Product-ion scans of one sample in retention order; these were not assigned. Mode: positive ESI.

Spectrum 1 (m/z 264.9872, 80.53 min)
97.076 = 989
132.105 = 7554
133.112 = 6562
134.126 = 1682
177.120 = 1322
181.045 = 2358
205.252 = 989
207.110 = 988
219.186 = 1334
223.173 = 1222
229.171 = 982
237.174 = 925
246.298 = 951
247.275 = 10000

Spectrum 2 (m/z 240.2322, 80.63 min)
100.122 = 5405
150.195 = 1182
154.101 = 2961
155.109 = 1545
169.199 = 1306
179.079 = 1499
180.145 = 6743
181.043 = 10000
182.067 = 8750
194.181 = 3147
198.066 = 1131
207.009 = 1958
222.247 = 5342
223.197 = 2112

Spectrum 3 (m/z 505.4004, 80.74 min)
371.278 = 615
393.414 = 1075
417.202 = 737
420.390 = 606
427.485 = 801
442.238 = 891
445.371 = 2664
446.207 = 1622
447.416 = 2286
461.700 = 609
477.907 = 865
487.486 = 10000
488.431 = 2896
497.021 = 2571

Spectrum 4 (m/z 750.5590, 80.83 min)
183.933 = 9209
185.039 = 3086
361.294 = 2747
364.264 = 9443
387.363 = 7568
390.420 = 5708
609.645 = 1829
626.608 = 10000
690.371 = 4912
691.439 = 2354
692.443 = 1619
715.669 = 1880
732.754 = 7891
733.865 = 1614

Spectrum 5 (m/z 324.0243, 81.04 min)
114.102 = 453
169.124 = 1174
178.948 = 651
180.016 = 1713
210.086 = 994
223.055 = 591
263.922 = 10000
264.994 = 7729
266.070 = 1467
281.142 = 621
282.134 = 923
305.275 = 2091
306.223 = 5327
307.190 = 1602

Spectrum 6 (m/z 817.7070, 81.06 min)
183.978 = 10000
185.014 = 1816
186.022 = 748
758.683 = 503
799.894 = 2847
800.790 = 547

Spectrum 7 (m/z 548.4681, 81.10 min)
306.187 = 1274
463.256 = 3638
471.439 = 1448
474.047 = 986
475.472 = 10000
488.426 = 1678
489.187 = 2629
490.359 = 2590
491.456 = 1108
503.395 = 1062
513.623 = 1808
530.436 = 7876
531.596 = 5381
540.233 = 2905

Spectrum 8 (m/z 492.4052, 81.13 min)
270.307 = 914
329.074 = 491
349.083 = 862
432.306 = 1368
433.281 = 1935
434.469 = 2150
435.407 = 837
447.441 = 10000
448.473 = 1236
449.333 = 732
473.435 = 686
474.493 = 6216
475.455 = 2698
484.526 = 499

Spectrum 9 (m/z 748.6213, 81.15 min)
183.953 = 10000
364.282 = 1208
607.568 = 516
730.633 = 1050
731.668 = 472

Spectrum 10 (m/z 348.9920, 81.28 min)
183.096 = 1446
195.132 = 2821
247.195 = 3251
249.236 = 1246
263.218 = 1316
283.808 = 1594
289.157 = 3009
290.152 = 1555
291.100 = 5270
306.751 = 1318
321.219 = 1256
322.311 = 1256
331.166 = 10000
332.301 = 1465

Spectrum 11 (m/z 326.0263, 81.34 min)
265.139 = 469
266.054 = 10000
267.041 = 4810
267.977 = 767
280.282 = 639
307.306 = 775
308.300 = 2281
309.249 = 1370

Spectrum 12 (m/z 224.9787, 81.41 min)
123.136 = 750
133.115 = 636
137.134 = 952
154.124 = 554
165.205 = 1967
165.950 = 545
167.029 = 655
179.129 = 10000
181.154 = 539
183.057 = 2583
184.025 = 2084
197.201 = 614
207.193 = 9058
208.101 = 878

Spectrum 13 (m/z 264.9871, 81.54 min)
221.993 = 823
222.977 = 10000
223.978 = 6787
224.979 = 2583
264.987 = 7095

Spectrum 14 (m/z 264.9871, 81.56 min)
131.929 = 4697
133.061 = 7710
146.998 = 1035
149.092 = 785
177.210 = 1348
181.080 = 2418
205.167 = 2169
206.169 = 787
207.053 = 2190
209.163 = 963
219.147 = 847
222.227 = 1205
229.280 = 1168
247.277 = 10000

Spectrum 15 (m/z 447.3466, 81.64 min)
99.052 = 1561
141.073 = 7651
148.965 = 737
289.115 = 10000
307.230 = 3179
431.091 = 404

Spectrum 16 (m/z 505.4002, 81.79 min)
374.370 = 566
377.160 = 553
429.266 = 731
445.365 = 2729
446.415 = 1466
447.409 = 1832
448.805 = 835
461.347 = 895
475.447 = 1366
487.579 = 10000
488.502 = 3325
489.406 = 665
496.269 = 952
496.944 = 2153

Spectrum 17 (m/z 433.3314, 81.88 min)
85.017 = 4348
127.039 = 5171
141.137 = 4871
149.082 = 2498
275.097 = 10000
289.155 = 9873
293.220 = 3379
307.202 = 4189
320.945 = 8164
322.948 = 4844
373.138 = 2189
375.207 = 1880
415.368 = 6113
416.312 = 3669

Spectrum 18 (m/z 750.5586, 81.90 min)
183.976 = 5967
185.086 = 1321
364.262 = 4229
385.469 = 1473
387.366 = 2083
390.422 = 3667
607.304 = 1472
626.727 = 10000
627.592 = 1311
666.137 = 1332
692.320 = 2383
693.244 = 1635
732.726 = 8965
733.663 = 3018

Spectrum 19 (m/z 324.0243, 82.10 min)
139.157 = 674
163.014 = 753
164.170 = 609
167.108 = 632
178.202 = 776
180.104 = 1528
242.251 = 668
264.154 = 10000
265.035 = 9165
266.122 = 3369
296.285 = 950
305.370 = 3640
306.266 = 5303
307.165 = 2461

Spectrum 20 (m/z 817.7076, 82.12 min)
183.990 = 10000
184.999 = 2360
186.064 = 726
799.890 = 3091

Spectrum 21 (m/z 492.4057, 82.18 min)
270.262 = 1550
289.337 = 799
364.445 = 544
402.710 = 546
407.205 = 1667
432.417 = 1478
433.320 = 1945
434.353 = 1097
447.391 = 10000
456.503 = 1121
458.425 = 623
462.137 = 862
474.460 = 7817
475.488 = 5176

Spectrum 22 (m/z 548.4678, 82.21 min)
306.296 = 1705
417.410 = 1251
418.247 = 1445
440.316 = 969
474.951 = 2188
475.552 = 9214
488.417 = 2905
489.453 = 2561
490.324 = 1731
513.410 = 1825
530.337 = 2852
531.407 = 10000
539.541 = 6143
540.559 = 862

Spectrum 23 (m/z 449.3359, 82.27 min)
100.076 = 1679
141.119 = 6185
142.162 = 7052
143.056 = 2482
289.046 = 2763
290.166 = 8065
291.219 = 5917
308.235 = 1356
309.281 = 3675
389.224 = 5334
390.421 = 1468
391.330 = 3490
431.371 = 10000
432.357 = 1802

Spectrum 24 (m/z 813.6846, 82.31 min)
183.992 = 10000
754.734 = 1103
795.797 = 2385

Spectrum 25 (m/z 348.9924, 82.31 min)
98.943 = 7596
112.075 = 10000
179.025 = 7349
182.156 = 9355
299.847 = 7899
302.707 = 7478
304.299 = 7710
305.788 = 7187
321.278 = 6994

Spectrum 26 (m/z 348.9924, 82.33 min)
151.110 = 570
154.132 = 620
195.139 = 1729
233.164 = 1541
247.189 = 1678
264.201 = 581
266.199 = 837
287.011 = 762
289.129 = 3625
291.125 = 2125
313.231 = 1349
331.411 = 10000
332.355 = 1573
340.184 = 559

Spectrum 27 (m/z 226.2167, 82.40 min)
72.097 = 2993
123.120 = 1202
138.067 = 927
140.186 = 1284
141.084 = 2354
166.116 = 10000
167.212 = 3342
168.181 = 986
180.177 = 2312
182.174 = 972
184.175 = 657
185.045 = 739
208.211 = 7056
209.168 = 3201

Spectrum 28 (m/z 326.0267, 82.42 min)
265.947 = 10000
266.996 = 3677
268.145 = 467
307.325 = 1803
308.374 = 1949
309.264 = 1094

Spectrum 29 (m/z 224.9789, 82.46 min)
137.077 = 574
142.166 = 404
165.150 = 1740
167.133 = 468
168.213 = 802
179.016 = 10000
181.169 = 796
183.984 = 2291
197.198 = 420
207.148 = 5122
208.168 = 686

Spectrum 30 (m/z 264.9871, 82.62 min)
221.993 = 753
222.977 = 10000
223.978 = 6714
224.979 = 2642
264.987 = 3918

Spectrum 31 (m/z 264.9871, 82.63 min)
95.114 = 839
125.019 = 786
132.074 = 5342
133.121 = 4365
150.060 = 798
151.129 = 716
181.027 = 1632
205.050 = 913
207.055 = 1835
219.151 = 1242
222.098 = 706
237.103 = 1777
246.219 = 2195
247.123 = 10000

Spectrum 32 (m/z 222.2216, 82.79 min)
138.022 = 61
161.929 = 74
162.058 = 103
162.925 = 442
164.958 = 677
180.069 = 227
180.936 = 58
204.138 = 144
222.222 = 10000

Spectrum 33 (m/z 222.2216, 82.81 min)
83.074 = 1545
111.107 = 1229
127.006 = 780
153.134 = 897
162.048 = 4790
162.985 = 4397
166.174 = 898
176.069 = 1228
179.911 = 4175
181.032 = 3755
181.933 = 1974
194.073 = 1041
204.148 = 10000
205.075 = 2443

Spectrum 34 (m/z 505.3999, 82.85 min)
269.304 = 538
313.192 = 544
400.213 = 720
420.296 = 726
443.690 = 679
445.347 = 3369
446.439 = 554
447.362 = 1343
448.350 = 742
459.486 = 771
487.446 = 10000
488.296 = 2336
489.195 = 623
497.285 = 2081

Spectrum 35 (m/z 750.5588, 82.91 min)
184.016 = 9551
185.064 = 2068
186.068 = 2612
364.201 = 3540
387.356 = 4592
390.291 = 7769
507.494 = 1992
625.948 = 3220
626.767 = 8989
668.421 = 1892
691.864 = 2886
704.419 = 1790
732.744 = 10000
733.657 = 2477

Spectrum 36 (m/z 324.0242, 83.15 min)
178.961 = 1036
179.988 = 703
183.217 = 551
238.976 = 698
249.236 = 443
250.117 = 729
263.935 = 10000
264.962 = 5996
265.991 = 1052
282.085 = 538
295.341 = 428
305.143 = 3179
306.205 = 4688
307.212 = 1752

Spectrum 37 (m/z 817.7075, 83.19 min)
184.011 = 10000
184.969 = 1947
186.069 = 703
758.771 = 512
799.850 = 3271

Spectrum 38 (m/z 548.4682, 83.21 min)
265.081 = 1506
305.214 = 2371
306.142 = 3648
418.261 = 1412
463.274 = 2080
475.475 = 8064
488.330 = 2746
489.371 = 5097
490.296 = 2872
491.272 = 1973
506.226 = 1389
530.552 = 10000
531.464 = 6749
540.177 = 8496

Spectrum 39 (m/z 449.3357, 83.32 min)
84.989 = 2065
141.155 = 7631
142.153 = 6698
289.314 = 3034
290.172 = 8105
291.273 = 5256
308.289 = 2251
309.352 = 1988
337.267 = 1351
364.130 = 1428
389.338 = 1963
391.322 = 2419
431.461 = 10000
432.313 = 3102

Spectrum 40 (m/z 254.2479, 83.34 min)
86.069 = 2585
97.062 = 1085
100.101 = 6616
168.150 = 1605
169.098 = 1034
195.195 = 2942
208.163 = 3496
211.960 = 1121
218.189 = 1101
220.269 = 875
224.956 = 1436
226.106 = 1958
236.126 = 10000
237.177 = 4236

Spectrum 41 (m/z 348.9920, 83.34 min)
105.101 = 3163
151.932 = 2537
170.089 = 2801
174.010 = 3155
190.793 = 2667
257.284 = 2772
274.160 = 2983
288.982 = 10000
296.909 = 3194

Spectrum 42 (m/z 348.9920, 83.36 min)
153.042 = 891
193.219 = 1688
195.190 = 833
260.070 = 933
278.348 = 1049
289.187 = 2404
291.144 = 2231
303.187 = 856
306.298 = 3115
321.225 = 1366
322.201 = 886
330.244 = 849
331.285 = 10000
340.242 = 1599

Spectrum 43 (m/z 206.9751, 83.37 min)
164.994 = 350
206.975 = 10000

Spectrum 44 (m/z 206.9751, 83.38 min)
83.097 = 977
117.037 = 1351
120.965 = 1000
123.099 = 2603
149.036 = 2122
161.212 = 1747
163.091 = 1421
164.008 = 1432
165.088 = 3594
165.980 = 2947
179.130 = 2472
189.218 = 10000
190.035 = 3550
192.158 = 1072

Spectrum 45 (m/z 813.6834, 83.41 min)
183.962 = 10000
728.664 = 687
754.708 = 948
755.736 = 895
795.844 = 2773

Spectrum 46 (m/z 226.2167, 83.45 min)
100.074 = 2944
123.142 = 646
136.159 = 947
152.143 = 570
155.174 = 674
166.168 = 10000
167.206 = 2098
180.224 = 4182
181.144 = 1393
182.132 = 665
184.105 = 2084
192.223 = 1224
208.217 = 5957
209.266 = 2654

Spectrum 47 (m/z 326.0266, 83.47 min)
181.130 = 512
182.022 = 485
265.250 = 573
266.040 = 10000
267.006 = 4839
268.165 = 836
307.306 = 806
308.372 = 3574
309.349 = 1009

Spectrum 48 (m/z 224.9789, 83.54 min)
125.049 = 491
126.128 = 743
141.004 = 1135
151.085 = 782
163.070 = 656
165.097 = 964
166.985 = 1262
169.115 = 551
179.036 = 10000
183.132 = 2383
184.035 = 1478
189.242 = 1093
197.169 = 2119
207.154 = 9434

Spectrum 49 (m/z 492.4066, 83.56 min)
270.300 = 1791
325.112 = 1021
407.232 = 1240
432.453 = 1290
433.212 = 1211
434.287 = 1647
435.223 = 1035
447.292 = 10000
448.066 = 593
456.154 = 779
474.419 = 5396
475.439 = 3201
483.399 = 912
484.678 = 666

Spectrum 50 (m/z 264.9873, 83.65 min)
221.993 = 709
222.977 = 10000
223.978 = 6880
224.979 = 2622
264.987 = 7061

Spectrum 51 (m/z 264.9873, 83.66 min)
132.112 = 7148
133.153 = 10000
167.137 = 749
177.090 = 1377
180.146 = 1069
181.088 = 1542
205.116 = 2239
207.084 = 1887
221.208 = 1060
223.137 = 1272
229.268 = 1630
246.271 = 1307
247.217 = 8809
248.131 = 862

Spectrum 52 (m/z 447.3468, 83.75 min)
85.089 = 2312
99.051 = 1733
141.094 = 8208
148.953 = 576
289.114 = 10000
307.206 = 3645

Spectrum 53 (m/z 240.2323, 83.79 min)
86.024 = 6665
99.990 = 3586
164.077 = 775
179.011 = 1234
180.077 = 7520
181.046 = 10000
181.943 = 5850
194.151 = 2124
195.203 = 943
198.109 = 1277
199.028 = 784
205.144 = 1270
222.189 = 4312
223.123 = 2898

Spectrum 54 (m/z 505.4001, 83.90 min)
274.027 = 687
362.926 = 710
382.832 = 834
389.341 = 688
417.271 = 1400
420.181 = 769
445.429 = 983
447.293 = 2430
462.262 = 805
463.346 = 802
469.252 = 1547
487.518 = 10000
488.563 = 864
497.211 = 3303

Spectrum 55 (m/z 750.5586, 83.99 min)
184.054 = 7461
364.393 = 6870
387.365 = 2047
390.450 = 4790
392.420 = 1648
520.453 = 1633
604.664 = 2120
609.734 = 2080
626.753 = 10000
690.791 = 3118
707.511 = 3687
714.796 = 1809
732.730 = 6030
733.676 = 2566

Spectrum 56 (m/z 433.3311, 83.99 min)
98.984 = 10000
149.023 = 4607
200.919 = 461
207.955 = 418
208.954 = 1611
210.950 = 2644
227.770 = 500
254.757 = 474
320.916 = 548

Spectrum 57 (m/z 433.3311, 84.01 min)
85.090 = 4026
127.121 = 9868
141.132 = 8979
149.037 = 2366
275.204 = 9819
289.138 = 8501
293.349 = 2473
307.241 = 2935
321.000 = 10000
322.990 = 5039
373.337 = 2966
374.289 = 2130
375.336 = 2703
416.512 = 3118

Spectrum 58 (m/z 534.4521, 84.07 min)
278.975 = 895
299.302 = 823
349.180 = 1094
446.440 = 847
448.834 = 894
449.507 = 1222
474.405 = 1934
475.407 = 1659
476.407 = 3288
477.093 = 1688
499.129 = 2966
516.618 = 10000
517.535 = 3838
526.042 = 805

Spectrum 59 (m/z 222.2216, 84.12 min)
106.904 = 59
119.919 = 56
120.011 = 100
138.021 = 101
161.929 = 111
162.058 = 80
162.925 = 406
164.958 = 844
180.069 = 208
180.101 = 53
204.139 = 118
205.974 = 103
220.207 = 63
222.221 = 10000

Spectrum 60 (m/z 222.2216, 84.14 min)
148.162 = 651
149.185 = 2510
161.959 = 3479
162.908 = 4106
179.166 = 839
180.191 = 10000
181.076 = 1270
182.033 = 1801
194.237 = 1180
204.260 = 4966
205.155 = 3093
206.190 = 963
207.058 = 637
213.847 = 1127

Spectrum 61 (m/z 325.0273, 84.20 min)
180.988 = 735
189.926 = 446
205.112 = 423
239.197 = 427
261.126 = 446
264.123 = 1053
265.064 = 10000
265.967 = 6211
267.006 = 3376
279.221 = 808
283.076 = 1022
289.267 = 1598
307.129 = 6758
308.120 = 816

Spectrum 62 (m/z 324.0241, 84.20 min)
222.977 = 1926
264.003 = 4473
264.987 = 10000

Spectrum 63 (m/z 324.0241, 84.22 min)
179.142 = 2134
180.057 = 2346
235.151 = 620
239.101 = 602
252.144 = 869
261.041 = 681
264.050 = 8740
265.041 = 10000
266.173 = 2087
267.033 = 933
296.088 = 786
305.336 = 3022
306.275 = 4739
307.246 = 1455

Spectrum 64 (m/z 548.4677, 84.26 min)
305.225 = 900
417.476 = 841
460.403 = 1472
463.149 = 1210
471.411 = 1148
475.383 = 10000
488.247 = 2021
489.320 = 2935
490.432 = 2057
512.243 = 1082
520.407 = 858
530.460 = 5176
531.350 = 8320
540.017 = 5034

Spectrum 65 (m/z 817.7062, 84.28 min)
183.962 = 10000
184.928 = 2191
185.957 = 778
799.744 = 4944
800.744 = 426

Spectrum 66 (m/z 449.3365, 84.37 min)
85.073 = 1719
141.173 = 5225
142.143 = 4167
179.175 = 1011
289.308 = 3347
290.144 = 6021
291.248 = 5493
307.663 = 1582
309.348 = 1688
364.364 = 1218
389.317 = 1622
391.226 = 4004
431.371 = 10000
432.380 = 1694

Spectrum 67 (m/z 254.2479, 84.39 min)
86.117 = 2532
100.131 = 7065
139.023 = 1123
153.023 = 1082
155.116 = 1193
164.133 = 1713
166.110 = 1025
168.202 = 2349
169.035 = 1702
180.200 = 1215
194.186 = 1936
196.142 = 1129
222.242 = 1409
236.194 = 10000

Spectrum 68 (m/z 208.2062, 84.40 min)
166.159 = 60
208.206 = 10000

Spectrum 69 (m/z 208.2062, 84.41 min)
83.087 = 1880
99.121 = 465
135.154 = 1586
142.116 = 1028
148.116 = 4187
149.197 = 551
164.164 = 1207
166.035 = 5063
167.062 = 1991
168.072 = 970
182.113 = 4304
191.113 = 10000
193.086 = 1924

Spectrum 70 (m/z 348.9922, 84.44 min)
123.067 = 1885
181.166 = 2471
195.106 = 2673
205.111 = 1858
221.247 = 1620
235.285 = 1769
279.292 = 2299
289.298 = 6548
290.081 = 3137
291.191 = 3735
307.181 = 4207
331.362 = 10000
332.227 = 1975
339.348 = 3950

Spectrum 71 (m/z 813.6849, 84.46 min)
183.962 = 10000
753.680 = 633
754.627 = 968
755.638 = 436
795.714 = 3025

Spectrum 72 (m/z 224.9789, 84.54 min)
139.986 = 699
151.098 = 1212
165.194 = 1066
166.138 = 1183
168.180 = 1737
178.953 = 10000
179.932 = 792
182.062 = 814
183.073 = 2339
183.953 = 3638
197.068 = 699
206.234 = 458
207.139 = 9116
210.958 = 453

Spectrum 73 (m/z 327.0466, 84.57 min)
98.984 = 2213
153.070 = 475
223.995 = 5171
224.979 = 10000
233.036 = 630
249.974 = 1976
251.047 = 447
266.005 = 605
266.985 = 5698
267.009 = 2246
267.993 = 800

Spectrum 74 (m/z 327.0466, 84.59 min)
89.116 = 460
133.117 = 1425
174.966 = 580
183.023 = 704
239.293 = 508
245.140 = 732
250.993 = 5957
266.246 = 779
267.091 = 10000
269.138 = 1439
281.202 = 1437
285.169 = 551
309.293 = 3635
310.159 = 826

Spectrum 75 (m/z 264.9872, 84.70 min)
221.993 = 806
222.977 = 10000
223.978 = 6562
224.979 = 2598
264.987 = 7212

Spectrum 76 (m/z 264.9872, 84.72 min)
109.087 = 547
132.074 = 3735
133.137 = 5190
135.038 = 1199
149.080 = 629
165.073 = 667
180.108 = 720
195.149 = 731
205.049 = 2129
207.042 = 1664
219.194 = 879
229.161 = 1215
246.264 = 1171
247.242 = 10000

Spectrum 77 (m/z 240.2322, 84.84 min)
86.116 = 8213
100.078 = 3923
139.972 = 1670
141.157 = 1135
150.193 = 1149
154.203 = 2141
155.079 = 1188
180.101 = 8706
181.026 = 10000
181.922 = 6133
194.118 = 3799
195.944 = 1207
222.153 = 3662
223.260 = 4329

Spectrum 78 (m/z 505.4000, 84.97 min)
283.254 = 975
305.230 = 801
399.182 = 773
417.344 = 1086
420.069 = 936
421.037 = 776
433.292 = 858
445.267 = 1929
446.302 = 1043
447.186 = 4062
469.147 = 2156
487.511 = 10000
488.439 = 1818
496.947 = 4636

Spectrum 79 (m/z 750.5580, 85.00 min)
99.868 = 405
184.073 = 10000
185.077 = 2296
186.078 = 1194
322.755 = 463
371.908 = 435
413.853 = 449
437.123 = 459
445.372 = 442
446.668 = 532
506.364 = 555
594.450 = 515
626.586 = 1692

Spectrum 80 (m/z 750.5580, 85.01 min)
184.168 = 5483
364.381 = 3831
387.393 = 2544
390.480 = 4250
392.451 = 2030
416.947 = 1797
609.705 = 2805
626.759 = 10000
663.609 = 2681
665.479 = 2913
690.730 = 2876
692.860 = 1691
732.785 = 5166
733.582 = 4290

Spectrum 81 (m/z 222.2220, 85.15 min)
106.904 = 64
119.920 = 67
138.022 = 116
161.928 = 73
162.058 = 87
162.925 = 302
164.958 = 807
180.068 = 138
204.138 = 151
205.973 = 72
222.221 = 10000

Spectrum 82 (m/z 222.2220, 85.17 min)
95.108 = 948
135.035 = 1138
140.077 = 785
162.090 = 4475
163.135 = 2466
178.822 = 871
180.085 = 8257
181.173 = 2932
182.130 = 896
185.796 = 1836
192.978 = 914
204.134 = 10000
206.121 = 1160
207.035 = 1083

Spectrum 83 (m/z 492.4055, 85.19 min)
270.241 = 2263
271.135 = 689
334.199 = 975
404.280 = 1472
407.187 = 751
432.115 = 1353
433.268 = 2277
434.307 = 1725
447.392 = 10000
449.047 = 837
473.755 = 901
474.468 = 5137
475.426 = 3970
483.526 = 871

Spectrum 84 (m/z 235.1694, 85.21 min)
118.040 = 10000
175.053 = 721
179.183 = 880
193.071 = 1998
207.205 = 489
217.225 = 1149
218.074 = 482

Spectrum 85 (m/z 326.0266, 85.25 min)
266.093 = 10000
267.074 = 4614
268.172 = 494
280.223 = 587
284.133 = 611
307.361 = 577
308.381 = 2183
309.330 = 956

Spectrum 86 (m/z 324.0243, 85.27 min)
179.214 = 1646
180.047 = 1486
181.047 = 881
209.208 = 772
223.139 = 866
239.038 = 691
263.982 = 10000
265.007 = 8477
266.170 = 1881
278.346 = 1108
282.143 = 828
305.248 = 4924
306.313 = 6030
307.264 = 1315

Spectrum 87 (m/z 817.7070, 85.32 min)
184.029 = 10000
185.054 = 2170
186.046 = 870
758.146 = 461
799.849 = 3174

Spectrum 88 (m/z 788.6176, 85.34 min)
184.026 = 10000
184.899 = 741
524.497 = 590
770.878 = 1261
771.772 = 759

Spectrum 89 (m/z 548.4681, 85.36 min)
306.196 = 1636
393.380 = 1403
409.144 = 810
475.419 = 10000
487.237 = 886
488.364 = 1941
489.403 = 2300
490.304 = 3093
504.501 = 1416
513.601 = 1239
529.803 = 1742
530.593 = 5435
531.579 = 9839
540.136 = 4099

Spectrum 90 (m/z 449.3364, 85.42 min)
85.096 = 3238
99.138 = 2639
141.162 = 6391
142.115 = 7864
289.328 = 6477
290.243 = 8080
291.182 = 10000
308.243 = 5602
309.290 = 4778
364.964 = 1993
389.298 = 5837
391.094 = 4680
391.862 = 1665
432.340 = 3211

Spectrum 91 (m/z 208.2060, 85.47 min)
166.159 = 87
208.206 = 10000

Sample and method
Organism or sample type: Homo sapiens
Acquired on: LTQ Orbitrap Velos
Method: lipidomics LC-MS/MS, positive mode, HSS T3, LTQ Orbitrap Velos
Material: primary lung fibroblasts
Time: 36 h
Treatment: mock infection (no virus)
Dataset: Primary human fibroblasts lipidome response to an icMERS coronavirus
